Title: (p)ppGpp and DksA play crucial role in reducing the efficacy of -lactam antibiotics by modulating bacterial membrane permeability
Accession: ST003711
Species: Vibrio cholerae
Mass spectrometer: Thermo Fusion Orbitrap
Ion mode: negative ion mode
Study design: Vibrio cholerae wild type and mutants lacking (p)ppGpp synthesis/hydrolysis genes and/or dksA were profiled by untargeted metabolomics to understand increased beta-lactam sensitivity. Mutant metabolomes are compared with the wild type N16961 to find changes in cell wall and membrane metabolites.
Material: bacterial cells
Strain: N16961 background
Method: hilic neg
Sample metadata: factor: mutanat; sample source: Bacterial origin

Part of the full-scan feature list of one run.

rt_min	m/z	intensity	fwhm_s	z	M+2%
1.35	552.2268	2.4e4	7	-	-
1.35	157.0505	2.3e4	11	-	-
1.35	172.0978	2.1e4	5	-	-
1.35	100.0038	2.0e4	7	-	-
1.35	127.0399	1.9e4	11	-	-
1.35	72.9929	1.6e4	9	-	-
1.35	141.9967	1.1e4	20	-	-
1.35	114.0559	9.9e3	11	-	-
1.35	158.0821	9.6e3	9	-	-
1.35	143.0348	9.6e3	25	-	-
1.35	528.2080	9.4e3	7	-	-
1.35	266.0074	7.5e3	7	-	-
1.35	124.0402	7.1e3	32	-	-
1.38	511.3502	4.9e4	9	-	-
1.38	314.2088	4.4e4	9	-	-
1.38	232.9755	4.4e4	18	-	-
1.38	117.0556	3.7e4	11	-	-
1.38	420.1694	2.7e4	5	-	-
1.38	338.2451	2.6e4	9	-	-
1.38	257.0071	2.3e4	12	-	-
1.38	328.2244	2.2e4	9	-	-
1.38	624.4347	2.1e4	9	-	-
1.38	197.0568	1.5e4	7	-	-
1.38	142.0202	1.3e4	25	-	-
1.38	190.0543	1.2e4	11	-	-
1.38	375.2189	8.2e3	9	-	-
1.38	139.9754	6.8e3	25	-	-
1.41	514.3248	5.4e4	12	1	-
1.41	231.9504	4.2e4	9	-	-
1.41	143.9155	3.6e4	12	-	-
1.41	262.0358	3.1e4	12	-	-
1.41	234.9759	3.0e4	16	-	-
1.41	202.9874	2.8e4	18	-	-
1.41	225.1609	2.6e4	12	-	-
1.41	201.0255	2.6e4	20	-	-
1.41	500.6578	2.3e4	7	-	-
1.41	569.2652	1.4e4	11	-	-
1.41	236.9714	1.2e4	20	-	-
1.41	112.9878	1.2e4	32	-	-
1.41	158.9950	1.0e4	27	-	-
1.41	344.2193	9.5e3	21	-	-
1.41	88.0402	9.0e3	25	-	-
1.41	254.9680	6.7e3	11	-	-
1.41	338.9294	6.5e3	11	-	-
1.41	268.1669	6.5e3	7	-	-
1.44	160.9412	3.3e4	11	-	-
1.44	356.1036	2.9e4	16	-	-
1.44	99.9256	2.0e4	30	-	-
1.44	102.9566	1.9e4	12	-	-
1.44	296.0824	1.7e4	16	-	-
1.44	456.1811	1.7e4	11	-	-
1.44	170.9701	1.3e4	11	-	-
1.44	312.7338	8.5e3	12	-	-
1.44	238.8011	7.3e3	9	-	-
1.44	310.8981	7.2e3	9	-	-
1.44	108.0215	6.2e3	21	-	-
1.44	380.8895	5.2e3	23	-	-
1.47	132.9463	5.5e4	23	-	-
1.47	133.0505	4.2e4	12	-	-
1.47	247.9557	2.2e4	11	-	-
1.47	93.0344	2.2e4	12	-	-
1.47	134.9433	1.9e4	30	-	-
1.47	179.0381	1.8e4	20	-	-
1.47	342.0880	1.3e4	14	-	-
1.47	290.8405	1.2e4	12	-	-
1.47	273.9789	1.1e4	7	-	-
1.47	184.9858	1.1e4	11	-	-
1.47	130.0872	1.0e4	41	-	-
1.47	143.9784	1.0e4	25	-	-
1.47	314.7311	1.0e4	11	-	-
1.47	272.0002	9.6e3	9	-	-
1.47	162.9381	9.3e3	9	-	-
1.47	324.9138	8.8e3	11	-	-
1.47	208.0616	8.0e3	21	-	-
1.47	227.0050	7.9e3	20	-	-
1.47	276.8248	7.4e3	9	-	-
1.47	745.5029	7.3e3	16	-	-
1.47	264.0515	7.0e3	11	-	-
1.47	240.7983	6.6e3	11	-	-
1.47	192.9586	6.0e3	14	-	-
1.47	310.8039	5.3e3	7	-	-
1.50	174.0230	5.0e4	21	-	-
1.50	162.0784	4.3e4	14	-	-
1.50	229.9888	3.7e4	9	-	-
1.50	340.1264	3.2e4	11	1	-
1.50	118.9181	2.9e4	23	-	-
1.50	116.9723	1.9e4	16	-	-
1.50	294.1210	1.9e4	12	-	-
1.50	91.0035	1.5e4	32	-	-
1.50	300.8693	1.4e4	11	-	-
1.50	231.9818	1.2e4	9	-	-
1.50	249.9529	8.8e3	11	-	-
1.50	257.9845	7.6e3	9	-	-
1.50	280.8117	7.1e3	7	-	-
1.50	95.0249	6.8e3	12	-	-
1.50	248.9734	6.7e3	30	-	-
1.50	233.9788	6.0e3	9	-	-
1.50	226.9367	5.9e3	7	-	-
1.53	134.0471	3.3e4	23	-	-
1.53	303.0836	2.3e4	11	-	-
